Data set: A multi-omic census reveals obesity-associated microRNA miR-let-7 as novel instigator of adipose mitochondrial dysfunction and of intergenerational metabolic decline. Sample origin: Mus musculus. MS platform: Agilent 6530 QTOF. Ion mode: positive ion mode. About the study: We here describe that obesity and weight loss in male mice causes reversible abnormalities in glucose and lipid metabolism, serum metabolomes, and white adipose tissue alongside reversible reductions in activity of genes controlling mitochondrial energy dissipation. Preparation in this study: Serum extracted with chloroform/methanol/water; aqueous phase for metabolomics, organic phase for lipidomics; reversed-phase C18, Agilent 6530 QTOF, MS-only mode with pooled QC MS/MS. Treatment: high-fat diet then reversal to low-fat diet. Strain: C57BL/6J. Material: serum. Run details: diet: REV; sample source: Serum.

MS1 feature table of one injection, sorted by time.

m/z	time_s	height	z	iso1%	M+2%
215.127	286	8.0e2	-	-	-
318.132	286	7.8e2	-	-	-
924.017	287	9.8e2	-	-	-
102.127	287	9.5e2	-	-	-
423.277	287	9.9e2	-	-	-
943.990	287	7.2e2	-	-	-
930.485	287	7.0e2	-	-	-
679.122	287	1.6e3	-	-	-
147.080	287	1.2e3	-	-	-
801.437	287	9.6e2	-	-	-
349.063	287	2.8e3	-	-	-
1001.185	287	1.2e3	-	-	-
155.105	287	9.3e2	-	-	-
352.149	287	7.4e2	-	-	-
985.211	288	4.1e3	1	50	-
995.167	288	4.1e3	1	45	-
77.039	288	4.0e3	-	-	-
173.025	288	3.5e3	-	-	-
1014.484	288	2.7e3	2	92	-
165.091	288	2.5e3	1	20	-
689.082	288	2.1e3	1	29	-
957.213	288	2.1e3	-	-	-
125.000	288	2.1e3	-	-	-
941.231	288	1.6e3	-	-	-
1017.148	288	1.5e3	1	57	-
979.192	288	1.5e3	1	42	-
1027.104	288	1.3e3	1	52	-
402.016	288	1.1e3	-	-	-
972.185	288	1.1e3	-	-	-
165.043	288	1.0e3	-	-	-
98.984	288	1.0e3	-	-	-
1011.135	288	9.9e2	-	-	-
319.076	288	8.9e2	-	-	-
446.154	288	8.9e2	-	-	-
676.985	288	8.6e2	-	-	-
249.110	288	7.0e2	-	-	-
417.129	288	4.0e3	-	-	-
395.146	288	2.6e3	-	-	-
377.058	288	1.6e3	-	-	-
943.227	288	1.2e3	1	66	-
638.167	288	1.2e3	-	-	-
666.100	288	1.2e3	-	-	-
601.264	288	1.1e3	-	-	-
83.060	288	7.8e2	-	-	-
505.178	288	7.5e2	-	-	-
406.203	289	1.1e3	-	-	-
924.009	289	9.1e2	-	-	-
675.873	289	8.3e2	-	-	-
1013.293	289	7.8e2	2	92	-
960.419	289	3.1e3	2	80	-
172.095	289	1.3e3	-	-	-
1013.557	289	9.0e2	2	62	-
811.042	289	7.2e2	-	-	-
701.719	289	7.2e2	-	-	-
629.968	289	3.7e3	3	88	-
833.381	289	2.9e3	-	-	-
281.174	289	2.6e3	-	-	-
635.626	289	1.9e3	3	88	-
203.110	289	1.4e3	-	-	-
834.396	289	1.3e3	-	-	-
963.432	289	1.2e3	-	-	-
480.966	289	1.2e3	-	-	-
220.138	290	3.7e3	-	-	-
640.615	290	3.0e3	3	101	-
897.943	290	1.6e3	2	113	-
480.712	290	1.5e3	-	-	-
963.921	290	1.2e3	-	-	-
966.429	290	1.0e3	2	124	-
676.210	290	8.1e2	-	-	-
598.966	290	7.7e2	-	-	-
151.110	290	7.5e2	-	-	-
601.894	290	9.1e2	-	-	-
701.872	290	7.7e2	-	-	-
226.144	290	6.9e2	-	-	-
76.040	291	1.5e3	-	-	-
931.591	291	1.0e3	-	-	-
811.240	291	8.7e2	-	-	-
461.155	291	2.3e3	1	26	-
483.140	291	1.7e3	-	-	-
137.132	291	1.3e3	-	-	-
439.176	291	1.0e3	-	-	-
321.099	291	8.9e2	-	-	-
352.173	291	6.8e2	-	-	-
993.987	291	1.7e3	2	104	-
655.996	291	1.2e3	-	-	-
245.140	292	3.3e3	-	-	-
983.011	292	3.0e3	3	98	-
655.670	292	1.2e3	-	-	-
1006.500	292	7.5e2	-	-	-
208.096	292	2.7e3	-	-	-
983.757	292	2.4e3	-	-	-
253.117	292	8.9e2	-	-	-
354.155	293	3.2e3	-	-	-
116.070	293	2.5e3	-	-	-
355.157	293	1.4e3	-	-	-
224.125	293	8.6e2	-	-	-
417.130	293	4.2e3	-	-	-
395.149	293	1.4e3	-	-	-
202.144	293	8.0e2	-	-	-
627.343	293	7.7e2	-	-	-
273.168	293	7.3e2	-	-	-
304.191	294	4.1e3	-	-	-
1041.499	294	1.2e3	-	-	-
981.195	294	3.9e3	-	-	-
76.040	294	2.6e3	-	-	-
980.763	294	2.5e3	-	-	-
745.199	294	8.8e2	-	-	-
389.076	295	2.2e3	-	-	-
137.132	296	1.4e3	-	-	-
461.154	299	1.5e3	-	-	-
968.702	299	7.4e2	-	-	-
304.177	299	1.6e3	-	-	-
127.110	299	7.5e2	-	-	-
505.179	300	1.7e3	-	-	-
218.140	300	9.6e2	-	-	-
483.203	300	9.4e2	-	-	-
449.067	300	1.9e3	-	-	-
165.092	300	1.1e3	-	-	-
217.049	300	8.4e2	-	-	-
455.086	300	7.3e2	-	-	-
849.225	301	3.9e3	1	37	22
337.163	301	1.5e3	-	-	-
225.042	301	8.5e2	-	-	-
843.205	301	3.1e3	1	39	-
827.236	301	2.7e3	1	37	-
125.000	301	2.7e3	-	-	-
437.117	301	7.6e2	-	-	-
855.234	301	7.3e2	-	-	-
77.039	301	1.5e3	-	-	-
143.033	301	9.6e2	-	-	-
423.199	302	1.1e3	-	-	-
867.367	302	1.2e3	-	-	-
673.229	303	8.6e2	-	-	-
158.004	303	7.9e2	-	-	-
122.054	304	1.4e3	-	-	-
549.209	304	1.2e3	-	-	-
121.140	304	7.1e2	-	-	-
171.101	304	1.2e3	-	-	-
260.164	304	1.4e3	-	-	-
77.039	305	1.3e3	-	-	-
165.092	305	1.1e3	-	-	-
64.016	305	9.3e2	-	-	-
943.281	305	8.0e2	-	-	-
493.093	305	2.5e3	-	-	-
931.259	305	2.3e3	1	37	25
125.000	305	2.3e3	-	-	-
915.283	305	1.7e3	1	38	-
381.188	305	1.2e3	-	-	-
98.985	305	9.0e2	-	-	-
937.275	306	4.2e3	1	33	17
247.053	306	8.9e2	-	-	-
330.131	306	3.8e3	1	15	-
137.132	306	1.5e3	-	-	-
499.110	306	1.2e3	-	-	-
969.022	308	1.1e3	-	-	-
500.228	309	2.1e3	-	-	-
425.214	309	8.7e2	-	-	-
1025.331	309	1.8e3	-	-	-
1019.298	309	1.0e3	1	52	-
1031.324	309	8.9e2	-	-	-
965.324	309	8.3e2	-	-	-
165.088	309	7.3e2	-	-	-
537.120	310	2.6e3	1	28	-
169.025	310	8.8e2	-	-	-
543.136	310	2.1e3	-	-	-
158.000	310	8.1e2	-	-	-
310.200	310	1.5e3	-	-	-
143.034	310	7.1e2	-	-	-
163.133	311	4.2e3	1	13	-
185.115	311	2.2e3	-	-	-
581.145	312	3.1e3	1	36	-
288.218	312	2.2e3	1	22	-
536.765	312	1.8e3	2	74	-
107.070	312	1.1e3	-	-	-
283.091	312	9.0e2	-	-	-
89.060	312	7.5e2	-	-	-
124.999	312	1.7e3	-	-	-
587.162	313	3.0e3	1	27	21
122.054	314	1.5e3	-	-	-
188.129	314	1.9e3	-	-	-
625.172	315	2.7e3	-	-	-
313.092	315	1.2e3	-	-	-
640.262	316	9.5e2	-	-	-
616.548	316	7.6e2	-	-	-
675.215	317	2.9e3	-	-	-
669.199	317	1.1e3	1	38	-
327.118	317	8.1e2	-	-	-
151.097	317	2.0e3	-	-	-
1000.254	317	1.5e3	-	-	-
245.115	317	1.1e3	-	-	-
1000.759	317	7.8e2	-	-	-
145.122	317	7.7e2	-	-	-
89.060	317	7.1e2	-	-	-
125.985	318	7.3e2	-	-	-
719.246	319	1.1e3	-	-	-
484.208	319	6.8e2	-	-	-
232.097	319	1.0e3	-	-	-
157.122	320	1.1e3	-	-	-
185.118	320	7.8e2	-	-	-
741.291	320	2.3e3	1	36	23
